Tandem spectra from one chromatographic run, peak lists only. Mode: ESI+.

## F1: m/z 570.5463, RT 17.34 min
+ (up to 8%) at m/z 121.0562 123.0035 134.9205 137.0930 149.1029 151.0866 172.1739 207.1538 299.3384 485.1060.
++ (8 to 33%) at m/z 254.2791 328.4016 371.1791 496.5529 552.3899.
+++ (over 33%) at m/z 225.1649 272.2917 553.4077.

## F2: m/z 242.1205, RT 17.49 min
++ (8 to 33%) at m/z 81.0395 96.0600 97.9364 123.0148 142.1886 169.0370 182.9464 196.1533 199.1576 200.0232 206.2178 207.1944 212.2359 214.1367.
+++ (over 33%) at m/z 182.0374 184.0901 224.1252 225.1367.

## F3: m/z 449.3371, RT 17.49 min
+++ (over 33%) at m/z 97.1007 105.9999 109.1012 113.0594 123.1168 261.0260 314.0185 328.8327 337.0258 337.2380 348.9860 408.7451 431.2985.

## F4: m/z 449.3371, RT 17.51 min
+ (up to 8%) at m/z 123.0925 142.9219 290.0451 291.2135 333.3442 360.9680 364.1209 365.1345 403.2390 420.2753.
++ (8 to 33%) at m/z 349.2748 387.3015 389.3837 391.4562 413.3694 432.3173 440.3209.
+++ (over 33%) at m/z 431.3722.

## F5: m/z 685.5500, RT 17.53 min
+ (up to 8%) at m/z 327.2243 371.2707 429.0939 430.1011 431.0861 555.2427 571.4664 599.4167 600.2386 625.3455 627.3699 649.5287 656.4662.
++ (8 to 33%) at m/z 667.6339.
+++ (over 33%) at m/z 570.4846 668.5599.

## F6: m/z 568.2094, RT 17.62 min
+ (up to 8%) at m/z 221.1937 297.1490 311.0797 312.1227 373.0670 385.0485 386.2393 387.1816 446.1834 461.2271 549.6183 551.4899.
++ (8 to 33%) at m/z 313.1068 447.0950 550.7195.
+++ (over 33%) at m/z 237.0693 238.0744 239.0798.

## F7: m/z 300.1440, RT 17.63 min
++ (8 to 33%) at m/z 67.0529 108.9955 154.1938 168.1275 179.1381 193.0540 195.1788 201.1661 212.1752 241.1891 242.2999 245.1051 255.2755 258.2535.
+++ (over 33%) at m/z 240.0411 254.1653 282.1054 283.1747.

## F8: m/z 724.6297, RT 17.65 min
+ (up to 8%) at m/z 639.1557 664.1404 665.3491 666.4480 689.4706 707.5203.
++ (8 to 33%) at m/z 706.4734.
+++ (over 33%) at m/z 183.9320.

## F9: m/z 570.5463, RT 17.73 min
+ (up to 8%) at m/z 149.1248 485.0205 510.2282 512.0778 514.3564.
++ (8 to 33%) at m/z 135.0901 238.9834 254.2697 273.2874 328.2122 371.1276 413.2647 496.4665 535.2621 552.2503.
+++ (over 33%) at m/z 225.1817 272.1877 553.2980.

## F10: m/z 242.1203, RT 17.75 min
+ (up to 8%) at m/z 137.0945 168.2015 172.1443 195.0817.
++ (8 to 33%) at m/z 116.0109 135.0731 154.0753 155.9646 169.0387 178.1876 183.1056 196.0486 197.1158 200.1064 225.1153 226.2524.
+++ (over 33%) at m/z 182.0613 224.0565.

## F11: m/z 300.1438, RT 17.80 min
+ (up to 8%) at m/z 195.0916 215.1469 225.1400 229.2797 240.2292 242.9646 273.2593.
++ (8 to 33%) at m/z 100.1236 136.0973 158.9102 169.1897 172.0829 183.0842 235.1971 237.1076 254.1138.
+++ (over 33%) at m/z 282.2920 283.2419.

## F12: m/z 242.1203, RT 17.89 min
++ (8 to 33%) at m/z 80.9659 128.0239 139.1818 145.0518 170.1509 171.2168 179.2256 183.1997 184.0621 185.1658 198.2481 200.0136 207.2289 214.2098 223.1130.
+++ (over 33%) at m/z 182.0871 224.1628 225.1274.

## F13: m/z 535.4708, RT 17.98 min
+ (up to 8%) at m/z 111.1248 121.0560 123.1486 135.0128 137.0188 151.0748 165.0566 179.2318 235.2438 265.2453 461.3698 475.3626 517.5742 526.8361.
++ (8 to 33%) at m/z 191.1376.
+++ (over 33%) at m/z 209.1420 253.2435 535.4633.

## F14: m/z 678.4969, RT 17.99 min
+ (up to 8%) at m/z 95.0852 97.1009 109.1009 121.1011 135.1169 184.0730 209.1900 210.1935 254.2551.
++ (8 to 33%) at m/z 535.4711 536.4752.
+++ (over 33%) at m/z 537.4781.

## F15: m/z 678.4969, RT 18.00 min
++ (8 to 33%) at m/z 535.5117 536.5356.
+++ (over 33%) at m/z 537.4554.

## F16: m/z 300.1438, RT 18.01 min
+ (up to 8%) at m/z 97.1136 103.0274 156.0352 163.0787 170.0843 196.1702 230.0988 256.0139.
++ (8 to 33%) at m/z 98.0707 112.0301 124.0170 183.0733 212.2047 218.2458 240.2429 241.0461.
+++ (over 33%) at m/z 282.2405 283.1497.

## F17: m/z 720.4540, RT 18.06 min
+ (up to 8%) at m/z 185.8888 386.1932 430.1780 472.2620 703.4788.
++ (8 to 33%) at m/z 167.8730 428.1458 429.1808 451.1394 495.1912 678.3613 702.5057.
+++ (over 33%) at m/z 385.1298 450.1381 494.2465 677.3638.

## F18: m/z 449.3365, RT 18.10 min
+ (up to 8%) at m/z 136.8784 168.0539 290.2511 337.2911 347.4033 361.3679 365.0321 375.2496 407.2832 416.1901.
++ (8 to 33%) at m/z 122.9893 371.2225 391.2640 403.3567 413.3127 432.3416.
+++ (over 33%) at m/z 389.2269 431.3160.

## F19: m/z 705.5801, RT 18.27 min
++ (8 to 33%) at m/z 185.0767 186.0775.
+++ (over 33%) at m/z 184.0731.

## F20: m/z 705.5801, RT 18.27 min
++ (8 to 33%) at m/z 186.0452 687.4836.
+++ (over 33%) at m/z 184.0333 185.0354.

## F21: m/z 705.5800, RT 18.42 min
+ (up to 8%) at m/z 124.9997.
++ (8 to 33%) at m/z 185.0768 186.0776.
+++ (over 33%) at m/z 184.0731.

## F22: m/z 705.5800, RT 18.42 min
+ (up to 8%) at m/z 580.6693 686.7078.
++ (8 to 33%) at m/z 185.9970 687.5435.
+++ (over 33%) at m/z 184.0266 185.0170.

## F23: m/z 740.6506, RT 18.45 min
++ (8 to 33%) at m/z 184.9568 185.9645 710.6868 722.5366.
+++ (over 33%) at m/z 183.9721.

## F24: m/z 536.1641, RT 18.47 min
+ (up to 8%) at m/z 167.0554 225.0429 239.0951 355.0695 503.1070.
++ (8 to 33%) at m/z 147.0656 221.0843 223.0637 326.9656 341.0175 344.9763 359.0286.
+++ (over 33%) at m/z 149.0448 281.0510 299.0615 415.0366.

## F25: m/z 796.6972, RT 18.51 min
++ (8 to 33%) at m/z 479.3766 482.2869 483.3254 538.3747 612.4618 614.5604 672.5862 754.4808 763.5027 767.1789 776.6083 779.5730.
+++ (over 33%) at m/z 558.3033 613.4400 737.2147 738.6213 766.2545 778.4135.

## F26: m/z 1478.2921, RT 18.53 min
+ (up to 8%) at m/z 720.6951 721.7462 722.7072 753.7701 754.6888 921.0317.
++ (8 to 33%) at m/z 921.7203.
+++ (over 33%) at m/z 738.5887 739.6210 740.6027 922.6526 923.6617.

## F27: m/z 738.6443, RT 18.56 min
++ (8 to 33%) at m/z 184.9894 721.5342.
+++ (over 33%) at m/z 183.9772.

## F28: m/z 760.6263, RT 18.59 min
+ (up to 8%) at m/z 537.5700 555.5809 760.6287.
++ (8 to 33%) at m/z 146.9817.
+++ (over 33%) at m/z 577.5621 701.5554.

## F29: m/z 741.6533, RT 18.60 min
+ (up to 8%) at m/z 124.9997 187.0812.
++ (8 to 33%) at m/z 186.0776.
+++ (over 33%) at m/z 184.0732 185.0768.

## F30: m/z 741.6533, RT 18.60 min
+ (up to 8%) at m/z 187.0440.
++ (8 to 33%) at m/z 185.9715 723.5555.
+++ (over 33%) at m/z 183.9873 184.9858.

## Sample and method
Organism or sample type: Homo sapiens
MS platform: LTQ Velos ETD
Sample: clinical group: undiagnosed disease patient or family member; material: cerebrospinal fluid; method: lipidomics LC-MS/MS positive mode
Title: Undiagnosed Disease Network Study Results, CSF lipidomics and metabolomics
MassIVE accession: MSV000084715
